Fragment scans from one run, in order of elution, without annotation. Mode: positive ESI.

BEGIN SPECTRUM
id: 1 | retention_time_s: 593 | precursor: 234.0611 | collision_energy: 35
107.1293,0.05;
136.9199,0.09;
138.0525,0.06;
148.8265,0.06;
170.0728,0.15;
171.0912,0.12;
178.0242,0.07;
186.8107,0.07;
188.2402,0.30;
189.0020,0.07;
192.1990,0.09;
206.0439,0.14;
216.0169,1.00;
217.2033,0.06
END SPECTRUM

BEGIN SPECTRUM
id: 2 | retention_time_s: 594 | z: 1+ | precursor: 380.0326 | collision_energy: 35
311.9293,1.00
END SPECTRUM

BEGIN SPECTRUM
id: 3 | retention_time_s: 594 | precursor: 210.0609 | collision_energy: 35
174.9423,0.05;
192.9303,1.00
END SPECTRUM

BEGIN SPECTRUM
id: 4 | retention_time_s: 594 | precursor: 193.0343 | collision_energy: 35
147.0426,0.10;
151.1469,0.03;
152.0459,0.08;
165.1243,0.06;
175.0371,1.00
END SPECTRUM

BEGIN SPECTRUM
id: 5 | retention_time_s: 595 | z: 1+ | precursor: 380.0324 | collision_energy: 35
311.9537,1.00
END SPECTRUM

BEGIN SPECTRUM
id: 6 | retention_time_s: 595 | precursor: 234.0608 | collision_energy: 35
114.9166,0.04;
157.8213,0.10;
162.9344,0.09;
170.1935,0.21;
174.1268,0.06;
176.1852,0.05;
178.2005,0.05;
186.1530,0.10;
188.0888,0.52;
189.9350,0.22;
192.9922,0.27;
204.2322,0.03;
206.2626,0.24;
216.1882,1.00
END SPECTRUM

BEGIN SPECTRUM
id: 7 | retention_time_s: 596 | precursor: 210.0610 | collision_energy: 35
175.0416,0.06;
192.9693,1.00
END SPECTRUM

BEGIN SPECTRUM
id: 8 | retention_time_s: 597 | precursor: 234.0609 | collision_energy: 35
90.1086,0.06;
114.9492,0.06;
137.9719,0.07;
146.0669,0.06;
170.2127,0.43;
178.0445,0.12;
183.8316,0.08;
187.9302,0.10;
189.9574,0.46;
193.0034,0.28;
206.2109,0.44;
213.9375,0.06;
216.2161,1.00;
217.1112,0.37
END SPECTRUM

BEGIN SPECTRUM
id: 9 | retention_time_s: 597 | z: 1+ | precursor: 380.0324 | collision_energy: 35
311.8866,1.00
END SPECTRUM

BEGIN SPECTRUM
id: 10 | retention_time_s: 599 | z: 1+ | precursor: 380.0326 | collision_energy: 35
311.9641,1.00
END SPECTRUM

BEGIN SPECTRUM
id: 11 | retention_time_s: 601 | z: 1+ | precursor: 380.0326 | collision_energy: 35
311.9160,1.00
END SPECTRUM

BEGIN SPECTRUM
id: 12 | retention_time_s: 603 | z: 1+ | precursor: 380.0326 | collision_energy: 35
311.9653,1.00
END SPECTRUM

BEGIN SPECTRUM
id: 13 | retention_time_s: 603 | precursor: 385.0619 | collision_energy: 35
129.0831,0.18;
139.0262,0.15;
147.0038,0.06;
157.0121,0.07;
174.9930,0.57;
193.0235,1.00;
366.9339,0.04
END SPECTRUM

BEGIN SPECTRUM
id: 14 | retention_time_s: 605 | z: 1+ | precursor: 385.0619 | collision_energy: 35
129.1046,0.16;
139.1108,0.08;
147.0079,0.11;
157.0470,0.11;
174.9897,0.49;
192.9741,1.00
END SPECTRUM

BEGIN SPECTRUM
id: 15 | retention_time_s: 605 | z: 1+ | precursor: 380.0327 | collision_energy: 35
311.9666,1.00
END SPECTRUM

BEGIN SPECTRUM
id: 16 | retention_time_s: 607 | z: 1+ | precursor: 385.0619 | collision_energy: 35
129.0183,0.19;
139.1451,0.07;
147.0208,0.08;
157.0581,0.04;
174.9938,0.39;
192.9422,1.00;
279.0960,0.02;
366.4274,0.04;
367.3023,0.03
END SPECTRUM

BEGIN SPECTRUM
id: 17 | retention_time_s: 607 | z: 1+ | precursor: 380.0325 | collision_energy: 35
311.9242,1.00
END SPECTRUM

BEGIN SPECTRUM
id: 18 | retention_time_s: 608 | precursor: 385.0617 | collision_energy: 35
129.1013,0.18;
138.9405,0.09;
147.0995,0.06;
157.0582,0.07;
175.1472,0.39;
193.0311,1.00
END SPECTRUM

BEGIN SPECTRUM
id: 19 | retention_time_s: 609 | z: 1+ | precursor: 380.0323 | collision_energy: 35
311.9248,1.00
END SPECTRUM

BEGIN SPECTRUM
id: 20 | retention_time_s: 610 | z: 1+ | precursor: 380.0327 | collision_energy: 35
311.9167,1.00
END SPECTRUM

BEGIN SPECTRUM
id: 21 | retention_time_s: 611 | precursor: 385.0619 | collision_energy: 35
129.1363,0.20;
139.1086,0.07;
147.0927,0.18;
156.9889,0.11;
174.9973,0.49;
193.0329,1.00
END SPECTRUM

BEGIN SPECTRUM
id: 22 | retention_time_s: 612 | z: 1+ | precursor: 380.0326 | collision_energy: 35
311.9333,1.00
END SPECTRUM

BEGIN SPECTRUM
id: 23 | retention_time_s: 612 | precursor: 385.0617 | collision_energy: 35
115.0964,0.04;
129.1729,0.14;
139.1234,0.14;
146.8934,0.19;
157.1202,0.14;
174.8289,0.49;
193.0052,1.00;
279.2079,0.05;
316.0636,0.02;
341.1093,0.18;
348.6973,0.04;
353.3244,0.07;
367.1079,0.13
END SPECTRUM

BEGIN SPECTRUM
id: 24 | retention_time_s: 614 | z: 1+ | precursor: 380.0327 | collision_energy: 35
311.9180,1.00
END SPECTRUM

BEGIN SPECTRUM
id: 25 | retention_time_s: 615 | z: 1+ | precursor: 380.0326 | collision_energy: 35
311.9544,1.00
END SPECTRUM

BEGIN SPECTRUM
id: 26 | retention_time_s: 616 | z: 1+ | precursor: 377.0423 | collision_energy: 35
307.9422,0.35;
308.9290,1.00
END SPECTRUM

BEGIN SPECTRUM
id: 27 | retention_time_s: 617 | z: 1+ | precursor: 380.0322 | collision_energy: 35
311.9255,1.00
END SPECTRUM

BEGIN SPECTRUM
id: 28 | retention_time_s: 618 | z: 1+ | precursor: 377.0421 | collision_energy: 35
308.1368,0.44;
309.0113,1.00
END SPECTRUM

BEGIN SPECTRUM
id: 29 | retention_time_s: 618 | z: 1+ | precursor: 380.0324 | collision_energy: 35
311.9503,1.00
END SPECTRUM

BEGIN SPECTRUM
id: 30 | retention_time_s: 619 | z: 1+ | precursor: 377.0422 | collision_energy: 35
308.1336,0.37;
309.0382,1.00
END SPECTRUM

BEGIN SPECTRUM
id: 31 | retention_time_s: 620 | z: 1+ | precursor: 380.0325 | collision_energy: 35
311.9488,1.00
END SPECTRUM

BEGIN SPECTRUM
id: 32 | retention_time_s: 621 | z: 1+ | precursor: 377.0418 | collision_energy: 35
308.1517,0.40;
309.0112,1.00
END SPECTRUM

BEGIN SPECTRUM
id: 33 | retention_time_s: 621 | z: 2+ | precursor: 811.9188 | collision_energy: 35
666.0820,0.06;
666.8953,0.09;
680.1556,0.18;
680.9648,0.38;
723.4855,0.12;
737.1392,1.00;
737.9488,0.16;
788.8015,0.18;
789.4210,0.06;
794.0408,0.09;
802.5816,0.06;
1164.6570,0.05;
1165.7402,0.12;
1166.5488,0.11
END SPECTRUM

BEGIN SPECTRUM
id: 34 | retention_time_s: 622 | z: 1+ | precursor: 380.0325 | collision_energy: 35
311.9494,1.00
END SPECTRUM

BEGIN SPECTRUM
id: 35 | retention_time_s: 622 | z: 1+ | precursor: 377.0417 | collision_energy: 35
308.1393,0.37;
309.1082,1.00
END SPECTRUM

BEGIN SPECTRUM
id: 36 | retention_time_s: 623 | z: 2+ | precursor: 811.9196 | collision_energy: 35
666.9536,0.13;
680.1860,0.21;
680.9100,0.42;
722.7897,0.05;
723.5134,0.14;
728.6531,0.06;
736.6803,0.33;
737.4365,1.00;
788.9916,0.32;
794.1267,0.09;
1066.4855,0.05;
1165.5549,0.09;
1166.4839,0.14;
1223.5547,0.06
END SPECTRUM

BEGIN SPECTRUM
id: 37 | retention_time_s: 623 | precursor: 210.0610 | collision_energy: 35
175.0871,0.06;
192.9552,1.00
END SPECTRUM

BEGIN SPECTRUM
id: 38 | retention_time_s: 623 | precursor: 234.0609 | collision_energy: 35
121.1445,0.07;
155.8798,0.06;
169.0726,0.09;
171.0946,0.06;
176.0518,0.08;
188.0857,0.26;
189.9253,0.22;
192.1827,0.36;
193.0809,1.00;
202.2186,0.09;
206.1420,0.10;
210.7993,0.21;
216.1498,0.30;
225.0673,0.13
END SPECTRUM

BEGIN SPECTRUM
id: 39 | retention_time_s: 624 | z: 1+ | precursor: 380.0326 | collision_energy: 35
311.9454,1.00
END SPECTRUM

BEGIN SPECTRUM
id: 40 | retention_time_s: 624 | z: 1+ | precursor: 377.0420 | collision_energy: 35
307.9839,0.29;
309.0094,1.00
END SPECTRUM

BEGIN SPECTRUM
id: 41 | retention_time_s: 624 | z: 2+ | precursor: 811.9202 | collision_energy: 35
666.5015,0.12;
680.2238,0.23;
680.9905,0.39;
723.4878,0.12;
736.3597,0.17;
737.2372,1.00;
737.9064,0.20;
788.7778,0.17;
789.5258,0.09;
794.4326,0.09;
1067.5302,0.06;
1165.5862,0.11;
1166.5164,0.14;
1223.4576,0.07
END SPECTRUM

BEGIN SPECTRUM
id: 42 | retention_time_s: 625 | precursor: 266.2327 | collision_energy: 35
119.0922,0.03;
153.8219,0.03;
166.0355,0.09;
166.9866,0.07;
174.1085,0.08;
195.1367,0.12;
202.0861,0.47;
221.2474,0.04;
223.0577,0.06;
238.0415,1.00;
239.0281,0.03;
247.9917,0.05;
249.0325,0.08;
251.1046,0.02
END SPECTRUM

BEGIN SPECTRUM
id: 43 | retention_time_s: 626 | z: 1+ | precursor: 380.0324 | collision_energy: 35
311.9814,1.00
END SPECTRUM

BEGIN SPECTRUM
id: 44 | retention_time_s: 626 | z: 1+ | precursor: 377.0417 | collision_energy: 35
308.0087,0.30;
308.9888,1.00
END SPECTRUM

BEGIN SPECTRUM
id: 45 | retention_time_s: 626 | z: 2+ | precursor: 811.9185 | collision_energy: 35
666.8325,0.12;
679.9405,0.11;
680.7314,0.53;
681.4160,0.15;
723.5264,0.11;
736.1913,0.10;
736.8322,0.19;
737.4761,1.00;
788.9799,0.31;
794.0292,0.11;
1066.4286,0.07;
1165.5612,0.13;
1166.5015,0.14;
1222.5900,0.07
END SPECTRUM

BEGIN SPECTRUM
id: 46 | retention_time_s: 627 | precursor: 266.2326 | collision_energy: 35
166.0996,0.08;
167.1513,0.04;
174.0998,0.08;
195.2034,0.03;
202.0812,0.65;
203.0265,0.05;
207.0822,0.03;
223.0371,0.06;
231.2559,0.02;
237.9723,1.00;
238.9846,0.03;
248.0988,0.08;
249.0081,0.09;
251.0220,0.03
END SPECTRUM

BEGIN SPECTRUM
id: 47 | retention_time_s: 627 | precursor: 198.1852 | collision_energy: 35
67.0492,0.20;
81.1103,0.50;
84.9397,0.08;
97.1050,1.00;
100.1153,0.40;
107.0897,0.71;
114.0796,0.27;
121.1120,0.59;
125.1480,0.30;
139.1499,0.08;
155.9961,0.11;
163.1137,0.21;
180.1755,0.35;
181.1355,0.12
END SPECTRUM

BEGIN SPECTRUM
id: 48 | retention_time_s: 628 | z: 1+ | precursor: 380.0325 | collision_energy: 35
311.9703,1.00
END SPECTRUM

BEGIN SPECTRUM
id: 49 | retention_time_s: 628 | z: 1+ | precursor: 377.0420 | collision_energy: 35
307.9326,0.30;
308.9423,1.00
END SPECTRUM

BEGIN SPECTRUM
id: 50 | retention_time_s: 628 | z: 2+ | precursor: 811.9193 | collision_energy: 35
666.0611,0.09;
666.9186,0.12;
680.2979,0.27;
681.0258,0.43;
723.1628,0.13;
736.6657,0.29;
737.4528,1.00;
788.7940,0.22;
789.4655,0.08;
794.0913,0.13;
1067.4904,0.07;
1165.4385,0.13;
1166.4468,0.16;
1223.4307,0.07
END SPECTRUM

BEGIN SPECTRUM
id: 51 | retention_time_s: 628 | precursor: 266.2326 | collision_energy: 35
138.1626,0.05;
166.1378,0.10;
167.1763,0.08;
173.9928,0.05;
174.9355,0.04;
195.1804,0.08;
201.9877,0.51;
202.8831,0.04;
221.1394,0.06;
222.8560,0.07;
238.0521,1.00;
239.0832,0.03;
249.1016,0.16;
251.1392,0.05
END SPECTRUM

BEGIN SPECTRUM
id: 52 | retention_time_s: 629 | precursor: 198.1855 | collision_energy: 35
67.0980,0.20;
72.0957,0.25;
97.1081,1.00;
107.1077,0.69;
111.1401,0.41;
114.0857,0.41;
124.1086,0.07;
125.1581,0.19;
128.0889,0.26;
138.0530,0.05;
139.1564,0.10;
152.0344,0.04;
163.1373,0.20;
180.1601,0.57
END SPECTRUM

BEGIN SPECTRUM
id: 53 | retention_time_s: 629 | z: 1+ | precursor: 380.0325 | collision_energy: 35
311.9661,1.00
END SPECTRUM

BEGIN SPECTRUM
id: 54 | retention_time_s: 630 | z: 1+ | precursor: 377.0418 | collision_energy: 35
307.9926,0.32;
308.9670,1.00
END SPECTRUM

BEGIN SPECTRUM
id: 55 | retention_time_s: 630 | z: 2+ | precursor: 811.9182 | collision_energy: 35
666.1402,0.07;
667.0161,0.15;
680.1801,0.29;
680.9445,0.65;
723.1965,0.19;
736.8201,0.65;
737.5692,1.00;
788.9927,0.30;
793.8588,0.09;
1067.4528,0.09;
1164.4622,0.07;
1165.6167,0.15;
1166.5139,0.14;
1223.6122,0.08
END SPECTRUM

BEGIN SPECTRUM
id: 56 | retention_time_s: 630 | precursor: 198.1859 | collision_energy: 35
71.0674,0.12;
91.1018,0.05;
93.1195,0.37;
95.0676,0.51;
97.1019,1.00;
105.0657,0.06;
109.1138,0.15;
110.1373,0.08;
121.1407,0.64;
123.1281,0.06;
128.1660,0.23;
135.1535,0.11;
142.1800,0.10;
180.1557,0.33
END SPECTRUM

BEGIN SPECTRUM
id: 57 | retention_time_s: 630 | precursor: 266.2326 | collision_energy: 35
166.0308,0.12;
167.1606,0.09;
174.0176,0.09;
195.0868,0.08;
202.1100,0.61;
202.9827,0.04;
221.1094,0.08;
225.1021,0.05;
238.0446,1.00;
238.9780,0.06;
248.1674,0.05;
248.9481,0.10;
250.0364,0.04;
251.1603,0.04
END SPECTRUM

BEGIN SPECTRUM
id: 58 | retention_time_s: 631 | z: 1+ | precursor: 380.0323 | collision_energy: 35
311.9316,1.00
END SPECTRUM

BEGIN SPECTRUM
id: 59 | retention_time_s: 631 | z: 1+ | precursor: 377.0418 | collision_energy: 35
307.9780,0.33;
308.9385,1.00
END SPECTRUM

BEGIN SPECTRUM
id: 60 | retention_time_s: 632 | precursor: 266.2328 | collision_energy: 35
119.1188,0.07;
138.0911,0.03;
166.1473,0.13;
167.0539,0.07;
173.9327,0.06;
192.1107,0.03;
195.1580,0.05;
202.0739,0.70;
203.0629,0.02;
222.9955,0.09;
224.9932,0.07;
238.0013,1.00;
243.1226,0.02
END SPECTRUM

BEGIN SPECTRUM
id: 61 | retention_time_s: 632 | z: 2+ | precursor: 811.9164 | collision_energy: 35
666.7717,0.18;
680.1600,0.33;
680.9601,0.56;
723.4980,0.18;
728.6492,0.10;
736.9169,0.77;
737.5452,1.00;
788.9941,0.40;
794.0917,0.16;
1066.4883,0.08;
1164.3860,0.09;
1165.4913,0.15;
1166.5386,0.24;
1223.5521,0.10
END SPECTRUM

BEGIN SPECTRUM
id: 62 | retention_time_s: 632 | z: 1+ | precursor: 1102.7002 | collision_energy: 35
485.3066,0.11;
486.2535,0.12;
608.4015,0.06;
647.3337,0.15;
648.3875,0.29;
665.2620,0.59;
666.2245,1.00;
746.0361,0.05;
892.6791,0.06;
893.4731,0.06;
971.4504,0.09;
1044.5721,0.26;
1074.4702,0.05;
1084.5276,0.33
END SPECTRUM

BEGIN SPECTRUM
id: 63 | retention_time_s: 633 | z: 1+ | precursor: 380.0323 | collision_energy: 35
311.8990,1.00
END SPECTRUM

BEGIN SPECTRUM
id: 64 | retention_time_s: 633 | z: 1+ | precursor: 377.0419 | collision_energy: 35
308.0148,0.30;
309.0005,1.00
END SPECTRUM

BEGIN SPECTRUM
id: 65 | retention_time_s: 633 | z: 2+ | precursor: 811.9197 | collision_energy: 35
666.2499,0.07;
666.9702,0.05;
680.3520,0.28;
681.0416,0.28;
722.9517,0.05;
723.5743,0.11;
728.6171,0.04;
737.1580,1.00;
737.9546,0.16;
788.9867,0.20;
794.0674,0.09;
1165.4493,0.08;
1166.4343,0.10;
1223.6288,0.06
END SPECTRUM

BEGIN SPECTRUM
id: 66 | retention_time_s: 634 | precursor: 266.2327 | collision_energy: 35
118.9786,0.03;
166.0722,0.10;
167.0674,0.08;
173.9526,0.08;
195.1677,0.03;
202.0523,0.52;
206.2137,0.02;
222.9902,0.03;
224.9583,0.06;
238.0148,1.00;
239.0238,0.09;
248.1849,0.15;
249.0638,0.06;
250.9055,0.05
END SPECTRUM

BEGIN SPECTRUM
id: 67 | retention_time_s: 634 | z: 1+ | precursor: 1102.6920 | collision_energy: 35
485.4133,0.21;
486.2851,0.12;
487.3880,0.06;
514.2564,0.06;
607.2767,0.08;
608.3564,0.12;
647.1917,0.17;
648.3420,0.29;
665.2470,0.64;
666.2111,1.00;
892.1516,0.14;
989.3364,0.08;
1044.3857,0.35;
1084.6902,0.39
END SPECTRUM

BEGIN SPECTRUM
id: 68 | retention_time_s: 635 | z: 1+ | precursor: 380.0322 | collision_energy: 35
311.9643,1.00
END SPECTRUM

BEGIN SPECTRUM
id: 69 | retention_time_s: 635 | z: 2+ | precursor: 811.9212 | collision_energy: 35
666.6448,0.10;
680.6304,0.55;
681.4631,0.11;
723.5959,0.10;
736.7560,0.34;
737.4807,1.00;
788.8127,0.20;
789.4696,0.06;
794.1709,0.13;
1067.4694,0.06;
1164.5261,0.05;
1165.5497,0.11;
1166.5342,0.16;
1223.6115,0.07
END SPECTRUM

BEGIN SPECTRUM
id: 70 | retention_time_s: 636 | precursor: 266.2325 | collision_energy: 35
166.1053,0.05;
167.1215,0.16;
191.8934,0.03;
194.9184,0.03;
201.9993,0.50;
203.1522,0.04;
218.7714,0.03;
220.0365,0.04;
223.0748,0.03;
225.0136,0.06;
238.0033,1.00;
248.1007,0.08;
249.1520,0.17;
250.9629,0.05
END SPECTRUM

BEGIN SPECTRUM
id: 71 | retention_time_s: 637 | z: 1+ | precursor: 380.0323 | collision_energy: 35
311.9579,1.00
END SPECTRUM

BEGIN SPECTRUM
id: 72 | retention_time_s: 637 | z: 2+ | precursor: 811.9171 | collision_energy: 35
666.0488,0.06;
666.8435,0.08;
680.1681,0.21;
680.9904,0.46;
723.1501,0.15;
728.6332,0.06;
736.6674,0.29;
737.4244,1.00;
788.9487,0.19;
794.0482,0.11;
1164.5715,0.07;
1165.4968,0.09;
1166.5371,0.15;
1223.5079,0.06
END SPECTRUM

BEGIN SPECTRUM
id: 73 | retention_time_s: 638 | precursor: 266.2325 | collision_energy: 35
166.0485,0.13;
167.0860,0.11;
174.0743,0.08;
192.1548,0.05;
195.1863,0.11;
201.0495,0.06;
202.0535,0.55;
203.1153,0.11;
221.0662,0.04;
222.2312,0.08;
237.9305,1.00;
238.8463,0.07;
248.1409,0.06;
249.0931,0.09
END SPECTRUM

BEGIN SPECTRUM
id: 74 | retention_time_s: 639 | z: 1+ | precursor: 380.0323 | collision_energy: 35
311.9507,1.00
END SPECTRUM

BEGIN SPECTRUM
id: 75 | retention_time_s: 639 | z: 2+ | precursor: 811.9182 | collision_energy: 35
666.5692,0.13;
680.1342,0.18;
680.8734,0.44;
723.1761,0.14;
736.6486,0.32;
737.4384,1.00;
788.9146,0.25;
793.8482,0.09;
802.6793,0.06;
1067.5598,0.06;
1164.4878,0.05;
1165.4956,0.11;
1166.5369,0.16;
1223.5403,0.09
END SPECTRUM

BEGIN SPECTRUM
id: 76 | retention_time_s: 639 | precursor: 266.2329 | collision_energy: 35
119.0640,0.03;
166.1409,0.15;
167.0955,0.08;
174.0278,0.03;
195.0829,0.09;
202.0640,0.54;
212.9662,0.03;
221.2556,0.03;
223.0480,0.05;
225.1472,0.05;
238.0538,1.00;
248.3114,0.09;
251.1303,0.06;
257.7952,0.02
END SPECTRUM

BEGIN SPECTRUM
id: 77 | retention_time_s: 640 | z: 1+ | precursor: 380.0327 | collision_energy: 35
311.9810,1.00
END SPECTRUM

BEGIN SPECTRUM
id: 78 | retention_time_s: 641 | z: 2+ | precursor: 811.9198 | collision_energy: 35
666.9271,0.08;
680.0715,0.11;
680.6946,0.38;
681.3875,0.09;
722.9810,0.13;
724.0768,0.07;
728.6184,0.06;
736.6896,0.33;
737.4583,1.00;
788.8359,0.20;
789.4921,0.06;
794.1496,0.10;
1165.4622,0.10;
1166.5205,0.14
END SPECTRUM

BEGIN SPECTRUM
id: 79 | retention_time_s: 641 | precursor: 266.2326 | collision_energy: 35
119.0228,0.08;
166.0301,0.12;
167.1272,0.06;
168.1739,0.03;
195.0380,0.09;
202.0304,0.50;
202.8836,0.03;
220.9513,0.08;
222.8100,0.11;
225.1556,0.04;
238.0486,1.00;
239.1298,0.06;
248.0964,0.11;
248.9494,0.10
END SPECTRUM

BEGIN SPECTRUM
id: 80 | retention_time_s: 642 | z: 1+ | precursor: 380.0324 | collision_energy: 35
311.9538,1.00
END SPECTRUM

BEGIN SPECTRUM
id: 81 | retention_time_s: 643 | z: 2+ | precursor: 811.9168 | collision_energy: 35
666.3262,0.12;
667.1081,0.10;
680.1570,0.26;
680.9785,0.43;
723.5373,0.12;
736.7047,0.43;
737.4764,1.00;
788.9174,0.26;
794.1151,0.13;
1067.4742,0.06;
1165.7217,0.12;
1166.5909,0.13;
1167.5420,0.06;
1223.6582,0.06
END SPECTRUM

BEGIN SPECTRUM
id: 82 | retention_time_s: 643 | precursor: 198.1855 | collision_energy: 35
83.0624,1.00;
86.0079,0.14;
97.0832,1.00;
106.1165,0.03;
107.0966,0.58;
111.0629,0.27;
114.1179,0.25;
121.1042,0.49;
124.1311,0.04;
138.1198,0.07;
163.1141,0.23;
178.1374,0.03;
180.1747,0.24;
181.2157,0.08
END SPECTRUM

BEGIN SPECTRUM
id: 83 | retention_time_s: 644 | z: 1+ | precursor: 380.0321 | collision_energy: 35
311.9769,1.00
END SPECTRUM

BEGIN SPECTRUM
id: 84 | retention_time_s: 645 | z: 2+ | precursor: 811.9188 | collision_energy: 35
666.2483,0.09;
667.0618,0.11;
680.2665,0.37;
680.9894,0.50;
722.5872,0.09;
723.5007,0.18;
728.5756,0.08;
736.8930,0.72;
737.5473,1.00;
788.9244,0.34;
794.0998,0.17;
802.4774,0.09;
1165.4817,0.12;
1166.4512,0.19
END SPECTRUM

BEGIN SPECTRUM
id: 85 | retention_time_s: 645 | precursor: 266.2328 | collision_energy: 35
119.1300,0.03;
165.9715,0.09;
167.0327,0.05;
173.9874,0.08;
202.0387,0.71;
209.1137,0.03;
219.9314,0.07;
223.1855,0.03;
224.8989,0.06;
238.0386,1.00;
239.2558,0.02;
243.0528,0.05;
248.0285,0.09;
249.2302,0.03
END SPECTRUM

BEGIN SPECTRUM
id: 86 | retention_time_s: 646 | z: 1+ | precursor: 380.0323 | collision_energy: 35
311.9850,1.00
END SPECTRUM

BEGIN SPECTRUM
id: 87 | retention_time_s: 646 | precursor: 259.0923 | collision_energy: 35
130.0266,1.00
END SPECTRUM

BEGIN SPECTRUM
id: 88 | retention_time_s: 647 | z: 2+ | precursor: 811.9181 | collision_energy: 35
666.2123,0.06;
666.9442,0.10;
679.9604,0.09;
680.6981,0.40;
681.4324,0.11;
723.4927,0.12;
736.3041,0.13;
737.2360,1.00;
737.9567,0.20;
788.9997,0.18;
794.0408,0.08;
1165.4941,0.10;
1166.4958,0.15;
1223.5527,0.06
END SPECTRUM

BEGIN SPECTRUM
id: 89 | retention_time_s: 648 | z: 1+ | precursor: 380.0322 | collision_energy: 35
311.9432,1.00
END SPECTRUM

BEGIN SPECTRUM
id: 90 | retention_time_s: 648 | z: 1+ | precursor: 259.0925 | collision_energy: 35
130.0929,1.00
END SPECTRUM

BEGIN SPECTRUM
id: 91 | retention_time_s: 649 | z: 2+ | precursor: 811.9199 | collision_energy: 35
666.9942,0.14;
680.1817,0.33;
680.9445,0.51;
722.8342,0.09;
723.6061,0.14;
736.7885,0.52;
737.5146,1.00;
788.7195,0.24;
789.4821,0.11;
793.9883,0.12;
1164.7538,0.09;
1165.7035,0.16;
1166.5748,0.18;
1223.4960,0.09
END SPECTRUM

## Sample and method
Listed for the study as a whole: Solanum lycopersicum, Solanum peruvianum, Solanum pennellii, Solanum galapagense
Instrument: LTQ-FT (Thermo Fisher Scientific)
Sample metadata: tissue: fruit; organism: Solanum lycopersicum; cultivar: Furikoma
Data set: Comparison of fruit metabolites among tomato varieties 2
